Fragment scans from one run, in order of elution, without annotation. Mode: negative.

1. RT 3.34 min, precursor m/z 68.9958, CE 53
54.121 91
55.324 100

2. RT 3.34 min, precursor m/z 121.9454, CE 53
50.714 3
52.260 3
61.988 100
70.355 3
70.555 3
78.197 3
116.400 3
116.844 3
117.466 3

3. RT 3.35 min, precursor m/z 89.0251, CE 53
50.106 10
69.714 10
89.025 100

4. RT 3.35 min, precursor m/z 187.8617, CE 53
61.988 100
89.008 17
91.993 20
114.925 17
121.018 17
141.869 37
159.880 34
161.140 18

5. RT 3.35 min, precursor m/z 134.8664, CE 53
65.015 13
70.089 10
91.992 23
92.026 41
94.874 11
99.927 38
131.008 10
134.867 100

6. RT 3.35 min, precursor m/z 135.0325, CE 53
65.015 67
91.991 36
92.026 100
99.927 88
135.033 95

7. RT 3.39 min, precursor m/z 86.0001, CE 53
51.901 5
53.482 5
86.000 100

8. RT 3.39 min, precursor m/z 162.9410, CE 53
61.988 100
91.991 4
130.868 3

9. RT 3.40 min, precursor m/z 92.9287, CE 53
64.007 43
65.015 100
65.999 43
92.929 65

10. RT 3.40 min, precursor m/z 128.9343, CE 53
84.944 100
85.030 20
91.992 23
92.902 19

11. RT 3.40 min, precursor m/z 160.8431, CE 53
71.579 36
90.011 38
91.991 77
100.152 42
155.372 40
160.844 100

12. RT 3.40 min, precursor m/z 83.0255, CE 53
51.399 10
60.674 9
61.581 10
69.745 11
72.081 9
83.026 100

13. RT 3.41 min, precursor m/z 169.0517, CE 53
56.205 79
61.988 67
71.573 67
74.371 60
74.617 64
86.694 100
98.586 68
99.937 71
164.335 76

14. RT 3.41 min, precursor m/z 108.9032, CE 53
59.224 84
62.793 85
65.377 100
101.244 99

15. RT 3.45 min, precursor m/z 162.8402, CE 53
61.988 100
91.990 3
159.082 2
162.841 4

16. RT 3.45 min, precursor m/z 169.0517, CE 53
57.034 50
69.065 43
83.014 76
91.991 97
169.052 100

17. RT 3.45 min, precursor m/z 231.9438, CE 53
61.988 100
63.980 3
99.927 10
146.968 4
170.943 4

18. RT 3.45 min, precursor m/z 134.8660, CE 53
65.014 17
81.942 13
92.026 38
99.927 28
134.867 100

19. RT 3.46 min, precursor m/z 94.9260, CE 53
79.958 43
91.988 96
91.993 100

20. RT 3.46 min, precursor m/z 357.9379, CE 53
61.988 100
70.156 5
91.990 9
156.419 6
177.124 6

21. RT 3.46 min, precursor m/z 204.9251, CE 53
52.692 8
56.480 10
56.493 8
58.115 8
61.988 100
91.992 16
100.494 10
119.037 10
168.494 12
168.565 11

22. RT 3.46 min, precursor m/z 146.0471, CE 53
53.226 20
59.600 17
59.991 17
61.988 100
113.176 20
122.976 24
137.547 23

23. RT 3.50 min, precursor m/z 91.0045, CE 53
60.590 93
61.451 71
67.976 78
74.879 86
82.791 100
83.902 81

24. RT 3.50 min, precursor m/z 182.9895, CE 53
68.996 100
112.987 27

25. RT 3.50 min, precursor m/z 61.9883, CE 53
61.988 100

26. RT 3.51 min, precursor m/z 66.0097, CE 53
66.010 100

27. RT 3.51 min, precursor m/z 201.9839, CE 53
61.988 100
78.055 9
80.036 9
99.927 16

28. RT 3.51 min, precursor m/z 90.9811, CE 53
53.473 90
65.324 93
78.342 100

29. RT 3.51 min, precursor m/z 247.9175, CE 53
61.988 100
77.971 11
101.067 12
186.133 12
207.921 11

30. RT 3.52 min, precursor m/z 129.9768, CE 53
52.526 12
57.108 13
61.988 100
64.682 12
91.993 19
103.929 15
122.333 15

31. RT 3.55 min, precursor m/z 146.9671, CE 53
61.988 100

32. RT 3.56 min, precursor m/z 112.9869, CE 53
68.996 100
112.987 3

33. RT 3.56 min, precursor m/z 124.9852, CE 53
54.160 2
61.988 100
69.939 2
76.652 2
87.560 2
95.264 2
96.961 5
100.330 2
101.622 2

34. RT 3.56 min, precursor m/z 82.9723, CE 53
50.728 91
76.924 100

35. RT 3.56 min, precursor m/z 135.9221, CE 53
57.256 7
61.988 100
91.992 12
109.341 8
129.619 7

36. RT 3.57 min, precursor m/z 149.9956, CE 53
64.937 31
73.941 40
91.992 100
125.018 32

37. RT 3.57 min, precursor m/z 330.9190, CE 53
52.988 17
60.897 24
63.977 15
67.886 20
93.072 20
153.041 19
214.915 100
245.245 20
276.933 40
288.213 21

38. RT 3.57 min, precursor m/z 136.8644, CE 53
53.939 24
60.941 28
65.999 29
79.958 40
136.865 100

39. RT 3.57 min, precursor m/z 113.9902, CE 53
58.886 40
68.996 100
69.999 74
91.172 45
91.990 56
111.218 48

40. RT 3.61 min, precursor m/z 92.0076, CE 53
50.050 60
51.068 71
54.917 70
54.920 69
56.913 75
58.062 73
59.049 71
61.972 85
66.057 68
67.101 78
68.961 78
71.939 88
75.930 80
77.936 78
82.905 87
85.026 76
85.087 88
86.006 83
86.957 100
89.117 77

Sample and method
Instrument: Thermo Q Exactive Orbitrap
Study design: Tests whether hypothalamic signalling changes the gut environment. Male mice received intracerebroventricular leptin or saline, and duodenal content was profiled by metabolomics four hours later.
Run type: blank
Dataset: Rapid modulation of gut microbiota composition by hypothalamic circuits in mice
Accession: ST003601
